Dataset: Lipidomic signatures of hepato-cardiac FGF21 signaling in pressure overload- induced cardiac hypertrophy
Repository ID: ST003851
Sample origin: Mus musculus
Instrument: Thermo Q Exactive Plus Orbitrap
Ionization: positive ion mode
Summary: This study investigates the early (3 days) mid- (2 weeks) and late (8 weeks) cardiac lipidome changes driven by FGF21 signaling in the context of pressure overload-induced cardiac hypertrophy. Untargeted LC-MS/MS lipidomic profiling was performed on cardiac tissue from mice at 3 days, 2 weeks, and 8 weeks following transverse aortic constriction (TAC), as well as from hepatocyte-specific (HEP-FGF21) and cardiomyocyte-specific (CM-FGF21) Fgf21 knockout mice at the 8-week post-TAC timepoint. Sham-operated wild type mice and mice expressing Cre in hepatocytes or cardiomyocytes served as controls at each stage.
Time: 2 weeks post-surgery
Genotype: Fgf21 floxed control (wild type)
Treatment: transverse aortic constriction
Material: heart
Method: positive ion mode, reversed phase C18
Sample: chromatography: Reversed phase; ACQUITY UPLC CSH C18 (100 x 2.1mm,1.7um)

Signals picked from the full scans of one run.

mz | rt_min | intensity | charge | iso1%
502.3732 | 6.61 | 8.1e4 | - | -
300.1437 | 6.61 | 7.6e4 | - | -
346.2216 | 6.61 | 7.5e4 | - | -
183.0778 | 6.61 | 7.2e4 | - | -
911.5742 | 6.64 | 1.1e6 | 1 | 43
804.5918 | 6.64 | 9.0e5 | - | -
171.1852 | 6.64 | 7.7e5 | - | -
858.5225 | 6.64 | 7.6e5 | 1 | 55
865.6247 | 6.64 | 6.3e5 | - | -
747.5422 | 6.64 | 4.8e5 | 1 | 35
702.5066 | 6.64 | 4.1e5 | - | -
661.5276 | 6.64 | 3.3e5 | 1 | 29
589.5180 | 6.64 | 3.1e5 | 1 | 30
816.5532 | 6.64 | 3.0e5 | 1 | 68
354.2840 | 6.64 | 2.2e5 | - | -
776.5237 | 6.64 | 1.9e5 | - | -
162.0757 | 6.64 | 1.8e5 | - | -
774.5800 | 6.64 | 1.6e5 | - | -
344.2269 | 6.64 | 1.6e5 | - | -
791.7094 | 6.64 | 1.3e5 | - | -
823.6042 | 6.64 | 9.7e4 | - | -
212.2117 | 6.64 | 9.1e4 | - | -
526.4307 | 6.64 | 8.8e4 | - | -
452.3938 | 6.64 | 7.7e4 | - | -
224.1276 | 6.67 | 1.7e6 | 1 | 14
186.0577 | 6.67 | 4.2e5 | - | -
850.6043 | 6.67 | 3.3e5 | - | -
862.5570 | 6.67 | 3.3e5 | 1 | 73
274.2732 | 6.67 | 2.5e5 | - | -
536.1646 | 6.67 | 2.5e5 | - | -
894.5479 | 6.67 | 1.8e5 | 1 | 61
513.8420 | 6.67 | 1.5e5 | - | -
169.0856 | 6.67 | 1.5e5 | - | -
185.9830 | 6.67 | 1.4e5 | - | -
396.3310 | 6.67 | 9.8e4 | - | -
210.1960 | 6.67 | 9.2e4 | - | -
229.2272 | 6.67 | 7.5e4 | - | -
752.5587 | 6.70 | 1.0e6 | 1 | 45
830.5502 | 6.70 | 6.1e5 | 1 | 60
884.6142 | 6.70 | 4.9e5 | - | -
194.1171 | 6.70 | 4.3e5 | - | -
740.5576 | 6.70 | 3.9e5 | - | -
755.6056 | 6.70 | 2.7e5 | - | -
391.2832 | 6.70 | 2.2e5 | - | -
222.1120 | 6.70 | 1.4e5 | - | -
226.1795 | 6.70 | 9.8e4 | - | -
818.6046 | 6.74 | 1.1e6 | 1 | 52
796.5828 | 6.74 | 1.0e6 | 1 | 48
645.5446 | 6.74 | 7.7e5 | 1 | 39
932.6196 | 6.74 | 7.1e5 | 1 | 48
361.2726 | 6.74 | 4.8e5 | - | -
909.5446 | 6.74 | 4.7e5 | - | -
805.5942 | 6.74 | 4.1e5 | - | -
872.6801 | 6.74 | 3.0e5 | - | -
747.6005 | 6.74 | 2.1e5 | - | -
911.5512 | 6.74 | 1.9e5 | - | -
678.5435 | 6.74 | 1.6e5 | - | -
746.5608 | 6.74 | 1.6e5 | - | -
840.6205 | 6.77 | 1.4e6 | 1 | 50
341.3040 | 6.77 | 1.1e6 | 1 | 24
974.6665 | 6.77 | 7.1e5 | - | -
988.6826 | 6.77 | 4.7e5 | 1 | 47
583.3231 | 6.77 | 4.0e5 | - | -
371.3146 | 6.77 | 1.6e5 | - | -
623.4782 | 6.80 | 6.4e5 | - | -
805.5536 | 6.80 | 4.3e5 | - | -
787.5048 | 6.80 | 3.0e5 | - | -
765.2127 | 6.80 | 2.5e5 | - | -
415.2104 | 6.80 | 2.0e5 | - | -
851.6251 | 6.83 | 1.8e6 | 1 | 54
865.6410 | 6.83 | 1.4e6 | 1 | 71
193.3661 | 6.83 | 1.0e6 | - | -
195.7666 | 6.83 | 8.7e5 | - | -
913.5778 | 6.83 | 7.0e5 | - | -
193.3637 | 6.83 | 6.8e5 | - | -
195.7640 | 6.83 | 5.6e5 | - | -
193.4892 | 6.83 | 5.5e5 | - | -
798.5404 | 6.83 | 5.3e5 | - | -
783.2825 | 6.83 | 4.8e5 | - | -
193.4915 | 6.83 | 4.3e5 | - | -
191.2555 | 6.83 | 3.0e5 | - | -
191.2533 | 6.83 | 2.8e5 | - | -
625.4763 | 6.83 | 2.6e5 | - | -
193.4870 | 6.83 | 2.5e5 | - | -
193.6154 | 6.83 | 2.5e5 | - | -
193.6124 | 6.83 | 1.6e5 | - | -
653.5495 | 6.87 | 1.7e6 | 1 | 49
930.6039 | 6.87 | 1.2e6 | 1 | 45
1496.0648 | 6.87 | 4.4e5 | 1 | 82
779.5423 | 6.87 | 2.3e5 | - | -
624.4691 | 6.87 | 2.2e5 | - | -
866.6215 | 6.89 | 7.6e5 | - | -
786.5023 | 6.89 | 6.6e5 | - | -
818.5658 | 6.89 | 4.7e5 | - | -
850.5578 | 6.89 | 3.0e5 | - | -
383.3661 | 6.89 | 2.8e5 | - | -
804.5501 | 6.92 | 8.7e5 | - | -
867.6255 | 6.92 | 7.5e5 | - | -
728.5234 | 6.92 | 5.4e5 | - | -
198.8536 | 6.92 | 4.9e5 | - | -
658.5401 | 6.92 | 2.7e5 | - | -
202.2685 | 6.95 | 1.6e5 | - | -
877.6396 | 7.02 | 1.4e6 | 1 | 70
700.5719 | 7.02 | 1.2e6 | 1 | 59
736.5846 | 7.02 | 8.9e5 | - | -
880.5674 | 7.02 | 8.7e5 | - | -
754.5742 | 7.02 | 8.0e5 | - | -
717.5900 | 7.02 | 6.4e5 | 1 | 42
812.5180 | 7.02 | 5.6e5 | - | -
863.5428 | 7.02 | 5.4e5 | - | -
682.5609 | 7.02 | 5.1e5 | - | -
199.1800 | 7.02 | 2.2e5 | - | -
891.6579 | 7.05 | 9.0e5 | - | -
816.6198 | 7.05 | 7.3e5 | - | -
649.4864 | 7.05 | 6.6e5 | 1 | 66
650.4842 | 7.05 | 4.5e5 | - | -
195.7420 | 7.05 | 2.2e5 | - | -
649.4993 | 7.07 | 5.9e5 | - | -
1464.1516 | 7.07 | 5.0e5 | - | -
313.2728 | 7.07 | 3.7e5 | - | -
193.6976 | 7.07 | 3.6e5 | - | -
721.5548 | 7.10 | 8.2e5 | - | -
193.5759 | 7.10 | 6.1e5 | - | -
339.2885 | 7.10 | 5.0e5 | - | -
193.5779 | 7.10 | 4.4e5 | - | -
758.3311 | 7.10 | 3.7e5 | - | -
226.1196 | 7.10 | 3.3e5 | - | -
1490.1114 | 7.10 | 2.8e5 | - | -
193.8296 | 7.10 | 1.9e5 | - | -
189.7657 | 7.13 | 1.7e6 | - | -
189.7632 | 7.13 | 7.3e5 | - | -
759.2542 | 7.13 | 6.2e5 | - | -
193.7011 | 7.13 | 4.6e5 | - | -
833.5687 | 7.13 | 4.3e5 | - | -
743.5406 | 7.13 | 3.9e5 | - | -
729.5239 | 7.13 | 3.6e5 | - | -
193.7086 | 7.13 | 3.1e5 | - | -
189.5143 | 7.13 | 2.0e5 | - | -
757.8781 | 7.16 | 6.6e5 | - | -
837.6097 | 7.16 | 4.2e5 | - | -
707.5992 | 7.16 | 3.5e5 | - | -
659.4903 | 7.16 | 3.2e5 | - | -
706.5384 | 7.16 | 2.7e5 | - | -
192.8503 | 7.20 | 2.2e5 | - | -
482.4041 | 7.20 | 1.5e5 | - | -
430.3802 | 7.23 | 1.6e6 | 1 | 30
698.5118 | 7.23 | 8.5e5 | - | -
690.5071 | 7.23 | 7.7e5 | 1 | 61
1482.0854 | 7.23 | 5.4e5 | 1 | 95
192.9736 | 7.23 | 1.5e5 | - | -
710.5116 | 7.25 | 1.1e6 | 1 | 38
729.5906 | 7.25 | 2.0e5 | - | -
937.6621 | 7.25 | 2.0e5 | - | -
850.5573 | 7.28 | 1.7e6 | 1 | 70
867.5638 | 7.28 | 5.7e5 | - | -
192.8522 | 7.28 | 3.9e5 | - | -
628.5378 | 7.28 | 3.8e5 | - | -
812.5262 | 7.28 | 3.7e5 | - | -
769.5575 | 7.28 | 2.6e5 | - | -
163.0750 | 7.28 | 2.1e5 | - | -
192.9805 | 7.28 | 1.7e5 | - | -
192.9788 | 7.28 | 1.2e5 | - | -
1498.0816 | 7.29 | 5.9e5 | 1 | 82
842.5651 | 7.29 | 5.6e5 | - | -
704.5582 | 7.29 | 3.7e5 | - | -
756.5540 | 7.29 | 2.9e5 | - | -
391.2834 | 7.29 | 2.1e5 | - | -
224.1275 | 7.31 | 8.5e5 | - | -
824.5774 | 7.31 | 6.8e5 | 1 | 48
730.5755 | 7.31 | 6.8e5 | 1 | 43
748.5848 | 7.31 | 4.4e5 | 1 | 42
770.5687 | 7.31 | 3.0e5 | - | -
150.1274 | 7.31 | 2.2e5 | - | -
731.6072 | 7.31 | 2.0e5 | - | -
684.5566 | 7.31 | 1.3e5 | - | -
168.1571 | 7.31 | 1.1e5 | - | -
599.5025 | 7.34 | 8.4e5 | 1 | 47
334.3369 | 7.34 | 2.7e5 | - | -
755.5407 | 7.34 | 2.2e5 | - | -
200.5692 | 7.34 | 1.8e5 | - | -
161.1070 | 7.34 | 1.1e5 | - | -
200.6898 | 7.34 | 9.8e4 | - | -
200.6988 | 7.34 | 9.2e4 | - | -
1480.0341 | 7.36 | 1.4e6 | 1 | 97
690.5429 | 7.36 | 6.3e5 | 1 | 41
762.6006 | 7.36 | 5.5e5 | 1 | 31
196.2700 | 7.36 | 3.4e5 | - | -
620.1071 | 7.36 | 2.9e5 | - | -
828.6223 | 7.36 | 2.6e5 | - | -
929.1539 | 7.36 | 2.4e5 | - | -
783.8594 | 7.36 | 2.2e5 | - | -
843.5670 | 7.36 | 2.0e5 | - | -
785.3066 | 7.36 | 1.8e5 | - | -
196.2675 | 7.36 | 1.7e5 | - | -
600.4677 | 7.36 | 9.5e4 | - | -
842.6363 | 7.38 | 6.3e5 | - | -
852.6079 | 7.38 | 4.7e5 | 1 | 73
749.6162 | 7.38 | 3.6e5 | - | -
762.5027 | 7.38 | 2.9e5 | - | -
619.4384 | 7.38 | 2.8e5 | 3 | 108
